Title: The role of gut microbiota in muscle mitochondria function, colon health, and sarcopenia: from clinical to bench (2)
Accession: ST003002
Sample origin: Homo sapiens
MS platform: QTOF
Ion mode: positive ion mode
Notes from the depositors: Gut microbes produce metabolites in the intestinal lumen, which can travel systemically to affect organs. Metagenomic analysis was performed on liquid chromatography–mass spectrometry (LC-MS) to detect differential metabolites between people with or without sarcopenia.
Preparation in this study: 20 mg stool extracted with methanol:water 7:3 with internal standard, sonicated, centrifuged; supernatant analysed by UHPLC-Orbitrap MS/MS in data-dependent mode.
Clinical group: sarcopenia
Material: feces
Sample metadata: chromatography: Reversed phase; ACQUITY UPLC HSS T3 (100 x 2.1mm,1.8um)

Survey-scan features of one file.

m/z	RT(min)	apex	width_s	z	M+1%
289.141	0.83	8.0e2	3	-	-
455.116	0.83	6.6e2	3	-	-
162.112	0.83	6.4e2	3	-	-
167.118	0.83	5.7e2	3	-	-
85.029	0.83	4.7e2	3	-	-
687.172	0.83	4.5e2	2	-	-
209.128	0.83	4.0e2	3	-	-
215.102	0.83	3.9e2	3	-	-
159.150	0.83	3.5e2	4	-	-
55.055	0.84	1.6e3	3	-	-
84.045	0.84	1.5e3	4	-	-
139.050	0.84	1.5e3	2	-	-
148.060	0.84	1.4e3	2	-	-
342.140	0.84	4.6e2	2	-	-
245.113	0.84	4.0e2	3	-	-
247.129	0.84	3.3e2	2	-	-
98.097	0.84	3.0e2	2	-	-
176.129	0.85	9.4e2	2	-	-
189.124	0.85	9.0e2	3	-	-
157.133	0.85	8.3e2	4	-	-
185.129	0.85	8.1e2	3	-	-
229.154	0.85	6.9e2	2	-	-
203.139	0.85	5.3e2	3	-	-
241.155	0.85	4.7e2	3	-	-
73.084	0.85	3.8e2	4	-	-
253.154	0.85	1.0e3	3	-	-
157.097	0.85	6.8e2	3	-	-
195.113	0.85	6.1e2	2	-	-
124.039	0.85	5.5e2	2	-	-
210.113	0.85	5.5e2	2	-	-
225.124	0.85	4.6e2	3	-	-
229.118	0.85	4.3e2	3	-	-
237.124	0.85	3.9e2	2	-	-
439.120	0.85	3.6e2	2	-	-
345.058	0.86	7.5e2	4	-	-
507.110	0.86	6.9e2	3	-	-
189.160	0.86	4.6e2	2	-	-
283.166	0.86	3.5e2	3	-	-
437.105	0.87	8.0e2	3	-	-
365.081	0.87	6.7e2	4	-	-
277.069	0.88	1.4e3	2	-	-
203.087	0.88	1.2e3	2	-	-
291.047	0.88	1.0e3	3	-	-
347.073	0.88	5.9e2	2	-	-
275.053	0.88	5.6e2	3	-	-
347.094	0.88	3.9e2	8	-	-
119.118	0.89	1.7e3	4	-	-
81.991	0.89	8.7e2	6	-	-
83.493	0.89	7.8e2	6	-	-
401.002	0.89	6.4e2	2	-	-
122.003	0.89	5.5e2	5	-	-
304.024	0.89	5.5e2	2	-	-
245.233	0.89	4.3e2	2	-	-
117.022	0.89	4.1e2	4	-	-
90.507	0.90	1.5e3	6	-	-
82.997	0.90	1.5e3	4	-	-
129.514	0.90	1.2e3	6	-	-
74.983	0.90	1.0e3	6	-	-
334.978	0.90	8.6e2	3	-	-
74.479	0.90	7.5e2	5	-	-
240.988	0.90	7.3e2	3	-	-
333.017	0.90	7.1e2	5	-	-
180.981	0.90	7.0e2	8	-	-
412.991	0.90	6.1e2	2	-	-
274.967	0.90	5.0e2	6	-	-
256.965	0.90	4.2e2	2	-	-
147.985	0.90	3.4e2	2	-	-
130.513	0.90	2.9e2	3	-	-
258.994	0.90	1.5e3	6	-	-
171.149	0.90	1.4e3	3	-	-
243.017	0.90	1.1e3	5	-	-
116.977	0.90	9.7e2	4	-	-
69.070	0.90	8.1e2	3	-	-
68.050	0.90	7.0e2	3	-	-
73.975	0.90	4.1e2	5	-	-
196.957	0.90	3.3e2	6	-	-
304.158	0.91	1.4e3	5	-	-
122.500	0.91	1.1e3	6	-	-
194.962	0.91	7.8e2	11	-	-
200.176	0.91	5.3e2	3	-	-
185.140	0.93	1.5e3	3	-	-
233.113	0.93	9.0e2	4	-	-
329.171	0.93	8.1e2	3	-	-
160.097	0.93	5.2e2	3	-	-
94.041	0.93	2.8e2	5	-	-
152.071	0.94	1.5e3	3	-	-
138.000	0.94	5.7e2	12	-	-
74.071	0.94	4.8e2	2	-	-
102.970	0.94	3.9e2	5	-	-
276.980	0.94	3.7e2	5	-	-
62.991	0.94	3.7e2	10	-	-
181.108	0.94	3.2e2	3	-	-
91.505	0.94	3.1e2	3	-	-
173.092	0.95	1.5e3	3	-	-
169.097	0.95	1.4e3	3	-	-
87.044	0.95	1.1e3	4	-	-
242.000	0.95	9.6e2	5	-	-
137.046	0.95	8.9e2	8	-	-
315.155	0.95	8.9e2	3	-	-
159.149	0.95	8.5e2	3	-	-
301.176	0.95	6.7e2	2	-	-
351.976	0.95	5.8e2	7	-	-
189.123	0.95	4.3e2	5	-	-
219.134	0.95	4.0e2	2	-	-
91.481	0.95	3.6e2	9	-	-
230.960	0.95	3.4e2	6	-	-
301.139	0.95	3.0e2	2	-	-
306.031	0.95	2.7e2	2	-	-
257.977	0.95	1.7e3	8	-	-
299.160	0.95	1.3e3	3	-	-
113.071	0.95	1.1e3	2	-	-
217.118	0.95	1.0e3	3	-	-
98.993	0.95	9.1e2	13	-	-
179.964	0.95	8.9e2	6	-	-
85.065	0.95	7.5e2	2	-	-
247.129	0.95	6.3e2	5	-	-
98.497	0.95	5.8e2	11	-	-
255.134	0.95	5.3e2	2	-	-
259.137	0.95	5.1e2	2	-	-
137.503	0.95	3.9e2	10	-	-
76.076	0.95	3.1e2	3	-	-
100.076	0.96	1.3e3	5	-	-
245.113	0.96	9.8e2	4	-	-
269.150	0.96	8.5e2	2	-	-
215.102	0.96	7.2e2	4	-	-
65.994	0.96	7.2e2	13	-	-
305.134	0.96	6.8e2	4	-	-
285.144	0.96	4.6e2	2	-	-
261.144	0.96	4.0e2	2	-	-
367.952	0.96	2.2e2	4	-	-
239.139	0.97	1.2e3	3	-	-
209.964	0.97	9.0e2	10	-	-
116.107	0.97	6.8e2	4	-	-
287.123	0.97	6.8e2	6	-	-
176.165	0.97	5.6e2	2	-	-
225.123	0.97	5.3e2	3	-	-
249.979	0.97	4.1e2	4	-	-
201.124	0.97	4.1e2	6	-	-
182.081	0.97	3.9e2	8	-	-
272.197	0.97	3.5e2	2	-	-
335.991	0.97	3.3e2	4	-	-
85.029	0.97	2.7e2	6	-	-
201.159	0.98	1.6e3	3	-	-
105.982	0.98	1.2e3	8	-	-
144.989	0.98	1.0e3	9	-	-
329.988	0.98	1.0e3	6	-	-
203.175	0.98	8.0e2	2	-	-
110.060	0.98	7.3e2	3	-	-
171.113	0.98	6.5e2	6	-	-
292.958	0.98	6.0e2	11	-	-
150.951	0.98	5.1e2	10	-	-
182.165	0.98	3.8e2	3	-	-
62.019	0.98	3.7e2	7	-	-
153.102	0.99	1.7e3	4	-	-
135.091	0.99	1.7e3	4	-	-
51.477	0.99	6.8e2	10	-	-
125.071	0.99	5.8e2	3	-	-
78.014	0.99	3.2e2	5	-	-
134.920	0.99	2.8e2	3	-	-
50.973	0.99	2.6e2	7	-	-
61.012	0.99	1.2e3	12	-	-
136.087	0.99	6.3e2	3	-	-
96.064	0.99	3.8e2	3	-	-
55.055	1.00	1.1e3	4	-	-
144.048	1.00	9.3e2	3	-	-
83.050	1.00	7.8e2	4	-	-
270.976	1.00	5.8e2	9	-	-
114.067	1.00	4.4e2	2	-	-
138.092	1.00	3.6e2	2	-	-
165.103	1.01	5.0e2	5	-	-
126.103	1.02	8.4e2	3	-	-
117.055	1.02	6.0e2	2	-	-
130.123	1.02	3.5e2	2	-	-
69.070	1.03	1.2e3	3	-	-
158.118	1.03	1.0e3	3	-	-
137.071	1.04	7.6e2	3	-	-
225.124	1.04	5.8e2	2	-	-
197.128	1.04	1.1e3	7	-	-
140.107	1.04	4.6e2	2	-	-
137.107	1.05	1.4e3	4	-	-
167.118	1.05	1.3e3	4	-	-
211.144	1.05	7.8e2	11	-	-
99.092	1.05	6.8e2	3	-	-
241.155	1.07	8.4e2	7	-	-
244.119	1.07	3.7e2	3	-	-
246.109	1.07	3.0e2	4	-	-
200.091	1.08	9.9e2	2	-	-
124.076	1.09	7.1e2	7	-	-
185.129	1.09	1.4e3	5	-	-
242.000	1.09	3.7e2	2	-	-
125.108	1.10	5.1e2	4	-	-
189.124	1.11	1.7e3	4	-	-
152.057	1.12	1.4e3	3	-	-
210.113	1.12	1.2e3	3	-	-
158.092	1.12	1.2e3	2	-	-
104.053	1.12	9.2e2	2	-	-
272.115	1.12	6.1e2	4	-	-
311.160	1.12	3.3e2	2	-	-
227.139	1.13	1.7e3	3	-	-
219.133	1.13	1.6e3	4	-	-
